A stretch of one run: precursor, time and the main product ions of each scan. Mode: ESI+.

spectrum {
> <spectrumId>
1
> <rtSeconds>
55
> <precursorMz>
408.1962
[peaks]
132.104   28
136.075   29
138.056   26
141.100   34
146.059   47
166.085   89
183.112   55
187.108   60
188.069   100
205.097   30
212.094   50
229.118   45
230.122   29
325.139   30
}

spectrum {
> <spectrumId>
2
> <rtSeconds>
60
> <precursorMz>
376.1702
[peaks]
102.055   46
110.062   26
132.102   47
139.050   29
146.063   29
154.048   29
171.073   33
172.060   26
181.061   100
188.071   42
199.071   43
201.123   40
217.082   61
294.142   25
}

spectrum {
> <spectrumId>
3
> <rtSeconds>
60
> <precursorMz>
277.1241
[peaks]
120.078   22
123.067   26
137.071   20
149.022   30
150.126   21
175.087   15
219.086   29
233.103   21
234.128   28
245.101   15
249.150   25
261.097   100
262.104   17
277.126   33
}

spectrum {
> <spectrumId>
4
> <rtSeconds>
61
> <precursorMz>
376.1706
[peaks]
102.054   87
136.040   36
139.049   27
146.057   33
153.066   34
172.058   33
181.061   100
188.069   63
199.068   57
201.123   45
213.130   34
217.080   72
218.084   27
335.165   44
}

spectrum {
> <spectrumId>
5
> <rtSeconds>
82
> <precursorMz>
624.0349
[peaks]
125.990   2
331.952   2
351.960   2
393.970   5
413.976   3
415.970   3
455.985   3
475.992   5
477.991   5
540.005   17
541.007   2
558.016   5
622.029   100
624.036   3
}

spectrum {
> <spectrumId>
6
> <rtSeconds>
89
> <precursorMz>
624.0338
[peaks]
289.944   2
331.952   2
351.959   2
393.970   4
413.977   3
415.972   2
455.986   4
475.993   4
477.988   6
540.006   14
541.009   2
558.016   5
622.029   100
624.032   2
}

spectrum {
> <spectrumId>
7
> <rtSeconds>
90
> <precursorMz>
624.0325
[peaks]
289.942   2
331.954   3
351.959   2
393.969   3
413.977   2
415.973   2
455.987   4
475.994   4
477.990   6
540.005   14
541.007   2
558.017   5
622.029   100
624.033   3
}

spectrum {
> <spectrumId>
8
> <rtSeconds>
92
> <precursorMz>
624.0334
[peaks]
289.944   1
331.953   3
351.958   1
393.970   3
413.976   2
415.971   3
455.986   4
475.993   3
477.988   8
540.006   12
541.006   3
558.015   6
622.029   100
624.035   2
}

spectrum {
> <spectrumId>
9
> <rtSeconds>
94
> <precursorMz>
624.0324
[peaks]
248.978   2
289.941   2
331.955   2
393.970   4
413.975   2
415.972   2
455.983   4
475.992   4
477.989   5
540.005   15
558.015   5
559.016   1
622.029   100
624.033   3
}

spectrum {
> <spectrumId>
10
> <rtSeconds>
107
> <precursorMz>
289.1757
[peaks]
107.049   100
116.072   8
121.099   9
130.086   34
144.077   8
144.140   11
146.059   17
162.985   31
166.973   7
180.995   36
188.070   10
190.987   13
192.988   7
204.009   27
}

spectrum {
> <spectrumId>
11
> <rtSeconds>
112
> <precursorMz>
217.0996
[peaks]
105.071   7
113.093   7
128.053   8
132.076   8
135.058   7
143.072   19
144.080   100
145.082   11
154.066   12
155.066   7
157.051   7
169.078   8
173.065   7
173.103   6
}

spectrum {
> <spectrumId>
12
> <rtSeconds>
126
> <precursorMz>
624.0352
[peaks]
269.936   1
331.956   2
351.962   2
393.970   2
413.975   2
415.971   2
455.985   3
475.991   4
477.988   7
540.006   13
541.008   2
558.015   5
622.029   100
624.031   4
}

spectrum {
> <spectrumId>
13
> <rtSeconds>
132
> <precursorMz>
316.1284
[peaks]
128.105   24
130.064   22
140.018   39
141.019   24
142.011   23
159.112   47
166.031   24
173.127   100
201.065   23
203.083   21
244.104   24
259.119   29
277.127   31
302.126   36
}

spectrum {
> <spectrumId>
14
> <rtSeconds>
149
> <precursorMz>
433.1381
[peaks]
156.012   27
176.056   69
178.071   43
179.082   14
188.074   16
214.063   20
239.066   17
240.088   28
241.087   14
258.089   24
267.098   100
283.093   41
283.132   15
331.057   19
}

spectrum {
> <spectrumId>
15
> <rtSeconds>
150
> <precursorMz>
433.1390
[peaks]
110.068   21
156.012   23
176.055   100
177.062   22
178.072   43
188.068   23
238.073   25
240.085   25
241.085   23
258.088   44
267.097   70
268.099   27
269.077   30
283.094   60
}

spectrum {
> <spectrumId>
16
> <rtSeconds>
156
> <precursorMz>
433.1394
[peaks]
103.085   16
156.011   18
159.089   11
176.056   100
188.072   11
222.076   23
240.087   21
250.072   14
258.091   14
267.099   73
268.100   20
283.093   41
284.096   9
349.073   14
}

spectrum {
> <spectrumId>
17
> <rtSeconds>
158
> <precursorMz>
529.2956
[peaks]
130.085   15
141.065   18
155.082   29
169.094   21
186.125   15
187.107   100
201.121   33
212.102   71
230.112   17
245.113   15
269.153   14
286.138   19
297.185   14
325.148   15
}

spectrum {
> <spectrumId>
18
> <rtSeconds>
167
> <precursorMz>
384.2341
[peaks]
102.056   29
110.071   83
129.101   24
156.076   47
157.131   29
166.070   24
201.086   24
215.138   25
244.163   96
247.062   32
265.074   65
283.086   48
323.213   27
341.218   100
}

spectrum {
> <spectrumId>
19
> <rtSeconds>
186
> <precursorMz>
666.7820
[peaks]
123.086   22
128.072   31
172.121   25
173.129   34
204.087   22
205.042   24
215.134   100
277.076   28
344.200   25
368.159   26
379.091   28
384.158   24
395.128   23
489.245   22
}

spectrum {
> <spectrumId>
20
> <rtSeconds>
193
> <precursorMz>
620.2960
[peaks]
136.061   13
164.056   72
289.945   11
331.954   19
393.970   32
413.975   24
415.972   19
455.986   13
475.993   33
477.988   43
478.983   12
540.005   100
541.007   18
558.016   41
}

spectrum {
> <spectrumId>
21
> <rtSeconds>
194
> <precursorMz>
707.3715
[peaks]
120.080   59
229.128   57
233.166   90
257.124   100
261.159   49
287.174   42
305.159   40
318.180   83
328.159   92
376.196   45
404.193   64
517.275   48
588.312   52
707.372   100
}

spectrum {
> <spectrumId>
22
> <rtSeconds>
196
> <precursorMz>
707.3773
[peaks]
120.082   56
186.089   55
200.103   60
229.130   68
233.166   93
257.126   90
261.161   58
318.183   100
328.164   78
404.196   61
447.224   50
489.287   63
517.280   51
707.378   100
}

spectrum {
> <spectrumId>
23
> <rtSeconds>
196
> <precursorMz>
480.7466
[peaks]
99.058   14
120.082   17
129.104   40
132.082   19
159.092   43
164.070   14
171.113   13
175.120   56
187.088   39
215.139   100
230.132   28
258.125   13
384.190   13
457.256   17
}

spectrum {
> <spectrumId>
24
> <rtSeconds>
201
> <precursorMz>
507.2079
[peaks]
102.054   4
155.082   5
166.086   3
167.080   5
181.060   12
185.090   7
199.071   11
209.055   4
217.080   9
217.135   4
227.065   7
245.077   5
263.139   100
264.141   16
}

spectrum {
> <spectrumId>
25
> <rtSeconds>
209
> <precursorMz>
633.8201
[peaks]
110.071   18
159.076   23
185.125   5
187.071   21
187.108   100
188.111   9
197.103   6
300.155   16
301.159   5
312.129   7
355.173   5
371.190   8
383.165   7
585.317   6
}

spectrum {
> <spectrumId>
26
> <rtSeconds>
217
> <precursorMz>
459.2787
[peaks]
129.103   26
133.084   78
136.074   63
150.091   30
156.012   39
161.092   26
170.086   26
177.110   32
178.085   100
179.089   34
183.109   33
215.137   24
310.147   26
337.173   32
}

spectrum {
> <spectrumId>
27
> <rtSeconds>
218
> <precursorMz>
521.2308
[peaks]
176.052   32
200.139   32
229.153   25
279.079   96
305.095   47
322.163   100
329.095   27
364.170   35
382.183   99
400.192   50
418.205   37
425.190   24
485.210   35
521.237   29
}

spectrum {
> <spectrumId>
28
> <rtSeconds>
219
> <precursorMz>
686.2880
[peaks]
123.044   9
147.091   100
148.093   23
156.073   10
173.126   11
182.075   10
216.105   9
217.084   9
229.161   11
298.132   9
342.205   10
359.099   49
360.104   11
391.203   9
}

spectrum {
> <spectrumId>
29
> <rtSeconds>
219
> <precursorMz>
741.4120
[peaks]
200.138   45
201.086   44
215.139   77
228.134   51
299.170   36
300.157   34
410.201   54
411.191   35
428.213   96
429.216   34
499.281   31
509.272   28
527.281   100
741.412   37
}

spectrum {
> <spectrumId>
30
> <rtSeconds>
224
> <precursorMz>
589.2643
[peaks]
119.081   21
126.037   19
171.058   35
173.126   22
183.112   24
187.107   100
201.122   45
211.107   28
215.102   41
215.140   28
229.156   24
230.114   26
298.139   66
316.147   26
}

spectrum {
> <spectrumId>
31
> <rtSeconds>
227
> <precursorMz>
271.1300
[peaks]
91.055   60
145.017   24
146.990   27
153.068   25
161.063   31
163.026   25
164.998   100
174.995   63
188.014   26
189.042   32
207.050   34
210.057   43
227.103   35
233.071   35
}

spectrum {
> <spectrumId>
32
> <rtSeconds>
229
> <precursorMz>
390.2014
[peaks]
166.085   8
170.098   10
193.096   25
205.097   4
206.103   6
207.111   5
216.099   5
221.128   11
247.106   10
248.114   7
265.117   29
266.125   100
267.128   14
390.199   16
}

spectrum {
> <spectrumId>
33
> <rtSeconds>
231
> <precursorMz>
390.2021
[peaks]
170.097   6
180.104   7
193.096   19
194.102   8
203.118   7
206.105   7
207.110   8
220.118   6
221.128   12
248.111   7
265.116   29
266.125   100
267.128   17
390.200   12
}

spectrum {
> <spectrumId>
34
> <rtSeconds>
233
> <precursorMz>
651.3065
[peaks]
133.061   38
164.073   28
177.101   36
212.102   29
244.093   77
262.117   33
311.138   66
312.142   54
337.118   46
373.201   33
452.215   100
453.220   51
478.195   42
570.252   50
}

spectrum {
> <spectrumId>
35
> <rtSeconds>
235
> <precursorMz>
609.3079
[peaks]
129.104   10
130.087   11
173.089   9
183.145   9
186.088   9
201.127   9
212.132   10
224.093   10
251.141   9
257.128   12
277.120   8
375.156   9
381.090   8
609.307   100
}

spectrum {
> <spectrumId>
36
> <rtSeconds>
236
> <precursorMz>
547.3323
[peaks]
110.072   31
133.086   100
135.090   21
136.074   58
143.116   24
158.092   21
159.090   48
177.111   61
221.134   28
244.165   29
251.097   28
261.125   22
262.111   22
355.135   21
}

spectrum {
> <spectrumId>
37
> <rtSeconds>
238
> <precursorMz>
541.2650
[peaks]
118.063   18
120.082   15
136.075   17
146.060   100
147.066   16
155.080   16
180.100   20
182.080   21
187.144   37
213.156   13
215.138   24
229.096   29
229.154   39
247.104   36
}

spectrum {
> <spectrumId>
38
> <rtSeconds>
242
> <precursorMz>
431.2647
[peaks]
136.074   9
149.109   7
180.103   18
193.096   11
194.102   8
195.112   18
207.110   8
221.129   11
248.151   13
262.190   11
306.180   10
307.188   100
308.189   21
431.263   31
}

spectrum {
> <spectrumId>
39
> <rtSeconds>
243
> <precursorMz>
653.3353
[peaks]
129.101   8
133.084   7
147.110   6
150.058   7
159.093   6
213.090   9
215.142   7
283.135   6
291.113   6
303.171   7
324.130   6
377.183   6
463.201   6
653.334   100
}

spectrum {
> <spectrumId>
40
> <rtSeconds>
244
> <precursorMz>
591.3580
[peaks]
120.080   15
133.085   100
136.075   21
177.110   47
180.102   17
187.109   27
201.125   20
213.089   24
221.138   19
224.111   14
229.154   14
274.162   20
330.178   16
430.327   16
}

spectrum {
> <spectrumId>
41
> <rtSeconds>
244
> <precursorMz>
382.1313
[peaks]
120.080   1
152.061   2
153.069   10
154.072   2
180.059   1
181.064   12
182.069   2
198.065   3
199.072   1
213.091   100
214.093   12
215.096   1
}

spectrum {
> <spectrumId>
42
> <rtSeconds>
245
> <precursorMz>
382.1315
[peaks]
135.081   1
152.061   4
153.069   11
154.072   2
170.071   1
180.055   3
181.064   14
182.069   3
198.067   2
213.091   100
214.094   13
215.095   1
}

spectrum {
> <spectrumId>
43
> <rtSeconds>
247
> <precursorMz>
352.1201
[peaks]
120.080   2
136.073   2
137.084   2
141.069   2
155.085   3
163.084   3
165.070   9
168.056   2
181.098   3
183.080   100
184.083   14
185.085   2
193.075   3
263.036   13
}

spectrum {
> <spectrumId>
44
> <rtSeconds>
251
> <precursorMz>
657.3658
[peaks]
120.082   1
129.099   1
183.086   1
185.163   1
187.113   1
201.125   1
215.141   1
228.133   1
303.172   1
343.166   1
345.133   1
417.179   1
637.382   1
657.367   100
}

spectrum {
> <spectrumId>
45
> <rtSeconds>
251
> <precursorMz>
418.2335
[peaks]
164.070   6
166.085   12
193.096   11
205.097   6
207.114   4
257.128   4
277.062   4
293.147   21
294.157   100
295.075   10
295.161   15
296.081   5
296.138   4
418.233   30
}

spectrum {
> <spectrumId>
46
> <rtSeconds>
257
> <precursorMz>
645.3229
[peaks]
120.080   13
141.101   19
169.097   100
215.137   22
235.106   34
240.169   14
263.101   24
268.164   52
360.153   28
383.191   12
383.229   13
431.191   39
502.268   13
530.260   18
}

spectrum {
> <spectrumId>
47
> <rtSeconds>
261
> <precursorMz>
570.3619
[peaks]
96.044   10
98.059   5
119.084   4
126.055   18
129.101   4
136.074   4
144.065   24
161.133   4
162.075   100
163.081   6
166.086   4
180.101   5
215.140   5
355.262   12
}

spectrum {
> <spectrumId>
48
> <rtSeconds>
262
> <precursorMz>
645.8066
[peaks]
126.036   24
169.096   45
171.058   21
187.107   100
215.102   39
215.138   37
230.112   14
235.107   16
268.164   36
298.139   53
316.149   35
360.152   22
397.206   13
431.193   14
}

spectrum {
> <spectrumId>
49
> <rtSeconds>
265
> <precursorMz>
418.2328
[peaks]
159.092   8
166.087   9
180.101   22
193.096   13
205.096   6
220.135   12
232.132   12
249.159   12
275.136   7
293.148   38
294.156   100
295.160   18
296.163   7
418.233   11
}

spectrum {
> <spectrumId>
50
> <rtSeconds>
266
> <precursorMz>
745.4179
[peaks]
120.081   12
146.062   13
180.101   19
185.094   10
231.124   10
288.130   9
301.197   11
303.110   10
323.158   9
348.126   9
410.183   11
452.151   9
664.032   10
745.418   100
}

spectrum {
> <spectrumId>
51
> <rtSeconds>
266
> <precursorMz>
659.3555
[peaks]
129.102   29
147.076   18
157.059   40
175.069   42
181.097   18
226.154   33
228.096   56
228.134   18
229.155   100
246.107   29
313.181   20
315.131   20
333.140   17
472.290   17
}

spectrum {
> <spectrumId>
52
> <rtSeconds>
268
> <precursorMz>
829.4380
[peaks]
133.083   9
137.059   11
138.052   8
167.091   9
182.080   9
187.106   8
204.083   11
256.165   8
296.069   9
303.172   9
533.198   8
581.239   8
813.354   9
829.439   100
}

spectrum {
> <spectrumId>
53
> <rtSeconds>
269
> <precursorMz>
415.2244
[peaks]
121.028   15
124.075   22
133.088   14
159.087   29
165.054   100
180.101   21
193.097   18
207.064   98
208.068   25
251.091   54
293.148   16
294.153   31
357.132   63
358.138   17
}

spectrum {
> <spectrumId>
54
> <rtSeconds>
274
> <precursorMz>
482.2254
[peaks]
110.071   74
156.075   100
180.103   48
197.125   63
205.095   60
207.112   72
233.089   63
251.100   60
276.118   60
358.151   68
359.155   61
360.113   55
438.293   86
482.229   45
}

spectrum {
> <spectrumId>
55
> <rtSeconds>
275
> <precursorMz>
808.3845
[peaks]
169.097   79
235.107   20
240.170   30
263.102   30
268.164   61
279.133   100
280.135   21
360.154   35
383.191   15
431.191   86
432.193   22
502.263   23
530.259   55
531.264   21
}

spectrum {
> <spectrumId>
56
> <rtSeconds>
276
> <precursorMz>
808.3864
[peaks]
169.097   100
235.107   22
240.170   26
263.102   25
268.165   60
279.134   81
280.136   21
360.155   52
383.193   19
431.191   87
432.193   18
502.262   18
530.260   60
531.262   20
}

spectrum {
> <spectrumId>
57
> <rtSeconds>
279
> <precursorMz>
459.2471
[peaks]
110.074   33
120.078   27
124.074   29
166.086   25
180.101   88
188.070   30
213.157   28
221.126   53
231.117   30
303.140   25
305.158   34
315.101   26
333.106   35
335.220   100
}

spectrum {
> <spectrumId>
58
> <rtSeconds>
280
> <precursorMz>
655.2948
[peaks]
180.102   57
205.098   32
301.148   36
359.161   42
361.136   51
374.148   61
375.155   67
456.170   69
470.188   44
497.211   100
498.220   33
499.232   34
530.214   36
621.291   43
}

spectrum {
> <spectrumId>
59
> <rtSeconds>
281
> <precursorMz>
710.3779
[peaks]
120.081   41
147.114   15
180.102   14
191.113   13
219.149   65
220.148   13
233.163   22
247.144   100
248.146   22
303.170   15
360.227   52
429.155   15
457.236   43
457.739   23
}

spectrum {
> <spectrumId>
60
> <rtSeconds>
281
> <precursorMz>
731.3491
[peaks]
110.071   70
120.083   24
124.075   24
166.088   23
180.101   69
205.098   24
206.127   28
223.155   100
224.161   52
251.150   97
380.208   40
398.219   35
440.195   25
731.349   51
}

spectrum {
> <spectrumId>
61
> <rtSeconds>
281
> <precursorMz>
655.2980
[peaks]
303.169   34
359.160   68
361.140   44
374.144   46
375.153   100
440.183   35
441.188   33
456.171   43
497.213   88
498.218   41
532.218   40
565.260   35
621.290   42
622.298   36
}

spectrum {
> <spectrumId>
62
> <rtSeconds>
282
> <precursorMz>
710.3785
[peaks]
120.079   30
180.102   15
219.148   50
233.166   18
245.133   12
247.144   100
248.145   26
261.157   17
360.226   36
397.177   15
457.234   40
457.736   19
557.219   12
654.259   11
}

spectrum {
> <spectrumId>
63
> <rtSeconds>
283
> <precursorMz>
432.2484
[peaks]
156.077   14
166.084   24
167.088   16
175.088   14
180.103   43
193.097   88
205.096   20
248.125   14
263.174   70
301.148   13
307.165   41
308.172   100
309.177   23
432.248   23
}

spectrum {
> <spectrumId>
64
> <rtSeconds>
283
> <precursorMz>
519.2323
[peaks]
124.075   19
128.075   18
136.072   18
166.085   31
167.086   80
168.088   17
180.100   100
188.072   25
200.054   21
215.137   17
256.165   17
288.135   19
303.171   31
395.184   17
}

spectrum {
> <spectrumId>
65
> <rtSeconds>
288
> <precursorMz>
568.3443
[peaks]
128.071   18
144.062   23
162.075   100
163.080   19
165.093   19
166.087   18
180.101   39
255.147   20
267.120   17
341.141   18
343.161   24
363.662   19
526.759   17
565.366   20
}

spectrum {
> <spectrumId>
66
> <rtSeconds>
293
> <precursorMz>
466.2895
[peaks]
110.070   7
156.075   6
180.100   3
211.122   3
225.138   2
270.135   2
271.143   4
285.159   20
286.163   2
343.165   21
344.172   100
345.175   19
420.287   5
466.291   15
}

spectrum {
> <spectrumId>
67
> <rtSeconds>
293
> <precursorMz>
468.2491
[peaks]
110.071   6
156.076   3
211.123   3
225.139   3
271.145   3
283.143   2
285.159   27
286.164   6
343.165   19
344.172   100
345.174   25
420.284   3
466.290   8
468.249   8
}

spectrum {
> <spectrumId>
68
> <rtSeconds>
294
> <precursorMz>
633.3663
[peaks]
116.070   36
156.075   33
166.087   32
180.100   100
215.144   31
219.112   32
301.155   37
303.122   38
331.181   35
343.163   63
344.163   33
379.130   30
415.150   78
416.150   39
}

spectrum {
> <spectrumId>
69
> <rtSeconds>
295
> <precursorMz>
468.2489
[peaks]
110.071   28
124.077   6
156.076   38
166.084   8
180.102   8
271.144   7
285.159   17
286.161   5
343.162   21
344.172   100
345.175   24
346.172   6
466.287   12
468.249   12
}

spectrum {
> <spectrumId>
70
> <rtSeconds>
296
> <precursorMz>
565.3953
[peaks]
120.080   26
124.074   17
136.077   14
138.090   14
156.076   12
175.117   11
176.110   13
180.101   23
204.049   10
297.189   11
303.174   16
562.216   11
563.362   22
565.395   100
}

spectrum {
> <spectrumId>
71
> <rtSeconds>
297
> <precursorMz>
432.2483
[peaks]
124.074   9
166.086   12
167.089   8
175.085   8
179.094   8
180.100   20
193.097   54
205.096   13
263.174   49
264.181   8
307.165   24
308.171   100
309.174   17
432.249   24
}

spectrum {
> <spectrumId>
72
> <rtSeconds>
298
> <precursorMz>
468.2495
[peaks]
110.071   6
156.077   13
193.096   2
225.139   3
271.143   5
283.143   2
285.158   19
286.161   4
342.156   2
343.164   20
344.173   100
345.174   26
346.177   4
468.249   8
}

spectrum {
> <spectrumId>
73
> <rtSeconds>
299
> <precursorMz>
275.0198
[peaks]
109.102   3
148.076   7
185.112   4
202.077   26
203.085   35
204.089   8
234.125   3
237.044   3
238.054   100
239.057   27
240.051   54
241.054   5
241.084   4
259.095   3
}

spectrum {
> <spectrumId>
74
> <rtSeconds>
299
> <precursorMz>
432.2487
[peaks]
124.076   25
164.070   13
166.085   26
180.101   89
181.103   23
193.095   70
205.094   15
261.158   24
263.175   22
303.165   13
307.164   37
308.173   100
309.178   22
432.247   28
}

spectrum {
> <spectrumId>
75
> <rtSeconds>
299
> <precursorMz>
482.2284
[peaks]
110.071   26
124.074   15
138.091   38
156.075   18
166.086   16
168.064   79
180.102   45
182.081   50
289.119   19
343.163   16
345.144   100
349.139   79
359.160   22
375.119   18
}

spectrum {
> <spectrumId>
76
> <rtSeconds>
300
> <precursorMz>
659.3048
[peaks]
180.101   9
217.072   14
341.145   100
342.149   18
359.159   24
440.177   12
441.184   15
454.195   17
455.197   7
482.229   7
497.212   35
498.219   10
621.287   14
622.296   8
}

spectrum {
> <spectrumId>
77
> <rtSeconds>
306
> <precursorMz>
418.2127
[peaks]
124.073   7
166.087   18
180.100   13
181.105   7
184.131   6
192.099   8
206.118   8
235.119   7
293.122   11
294.135   100
295.140   16
299.134   6
309.088   10
343.168   9
}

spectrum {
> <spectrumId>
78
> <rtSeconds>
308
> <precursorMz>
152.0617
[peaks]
73.917   2
77.102   3
98.013   2
100.035   2
102.043   3
102.127   3
105.069   2
125.038   3
126.047   6
127.052   2
136.049   2
149.049   3
150.046   7
152.062   100
}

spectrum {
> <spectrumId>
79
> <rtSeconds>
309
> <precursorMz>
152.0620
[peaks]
76.912   2
96.959   2
98.016   2
100.035   2
101.912   2
102.046   5
110.059   2
121.884   2
126.044   6
127.052   3
132.003   2
146.080   1
150.047   16
152.062   100
}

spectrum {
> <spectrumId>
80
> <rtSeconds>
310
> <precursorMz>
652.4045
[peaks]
135.080   34
161.134   21
173.131   19
180.101   33
255.208   39
273.220   98
274.224   32
318.177   19
383.296   23
395.299   22
412.321   100
413.324   47
443.313   70
614.239   18
}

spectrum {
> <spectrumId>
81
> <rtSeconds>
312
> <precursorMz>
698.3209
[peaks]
166.085   10
180.100   13
244.135   13
303.170   20
343.160   10
408.158   19
442.133   11
450.168   100
451.176   25
452.166   14
573.242   35
574.242   29
575.258   13
698.320   54
}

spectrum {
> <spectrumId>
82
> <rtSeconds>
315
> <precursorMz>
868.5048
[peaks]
173.094   2
180.101   1
201.118   1
303.171   2
319.130   2
343.170   1
344.164   1
438.121   1
464.220   2
566.214   1
580.262   1
591.321   3
592.310   1
868.505   100
}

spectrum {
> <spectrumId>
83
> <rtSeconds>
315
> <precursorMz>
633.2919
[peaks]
166.086   18
180.101   35
229.153   40
289.153   20
343.162   53
344.166   17
345.143   40
450.202   42
465.223   24
508.209   100
509.212   73
510.219   54
511.218   17
633.289   42
}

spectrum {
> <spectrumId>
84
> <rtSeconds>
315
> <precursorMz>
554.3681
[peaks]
110.068   19
133.102   20
144.065   35
146.025   18
162.076   100
166.085   35
180.100   44
240.130   18
289.157   23
301.153   22
343.166   94
344.163   20
363.210   19
431.208   24
}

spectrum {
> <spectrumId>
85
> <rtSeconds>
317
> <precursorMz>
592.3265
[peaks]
164.071   7
269.129   3
343.171   100
343.731   4
343.782   27
344.172   98
345.172   28
394.212   3
438.203   5
466.236   73
467.242   62
468.245   18
469.249   4
592.324   31
}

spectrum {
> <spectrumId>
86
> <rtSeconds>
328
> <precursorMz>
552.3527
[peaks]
120.082   36
124.075   26
131.084   28
144.066   69
162.076   100
168.072   28
175.149   36
180.101   57
301.152   48
343.167   71
355.264   31
536.355   39
549.394   41
550.410   28
}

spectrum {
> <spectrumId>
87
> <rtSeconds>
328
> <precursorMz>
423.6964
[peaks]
106.065   20
110.059   19
124.075   100
125.084   31
126.089   21
148.075   27
164.070   17
166.086   31
180.102   29
212.109   18
266.106   18
267.109   23
279.116   23
343.163   31
}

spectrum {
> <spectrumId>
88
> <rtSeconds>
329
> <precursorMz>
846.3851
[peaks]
148.074   8
273.159   19
284.069   23
343.169   7
431.135   8
556.221   9
591.317   10
598.233   47
599.235   20
600.241   8
721.301   11
722.304   7
723.315   7
846.385   100
}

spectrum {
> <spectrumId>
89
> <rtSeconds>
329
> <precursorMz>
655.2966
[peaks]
124.075   15
180.102   17
181.103   18
301.155   18
330.156   14
331.166   15
345.143   100
346.150   31
358.153   48
359.160   60
360.162   15
470.224   16
482.225   27
514.215   14
}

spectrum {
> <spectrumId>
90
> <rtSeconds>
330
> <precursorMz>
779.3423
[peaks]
115.084   34
146.028   87
167.081   58
180.103   50
191.045   35
212.101   51
303.173   33
322.143   58
643.249   34
643.760   36
665.253   31
714.293   59
722.794   44
779.342   100
}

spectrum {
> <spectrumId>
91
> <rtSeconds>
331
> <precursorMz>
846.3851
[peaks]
180.100   20
273.156   19
291.032   18
293.029   20
301.157   16
303.169   17
343.166   46
467.235   22
591.318   100
592.318   39
598.233   37
599.234   21
600.240   17
846.385   92
}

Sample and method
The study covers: Homo sapiens, Rattus norvegicus
Instrument: maXis
Preparation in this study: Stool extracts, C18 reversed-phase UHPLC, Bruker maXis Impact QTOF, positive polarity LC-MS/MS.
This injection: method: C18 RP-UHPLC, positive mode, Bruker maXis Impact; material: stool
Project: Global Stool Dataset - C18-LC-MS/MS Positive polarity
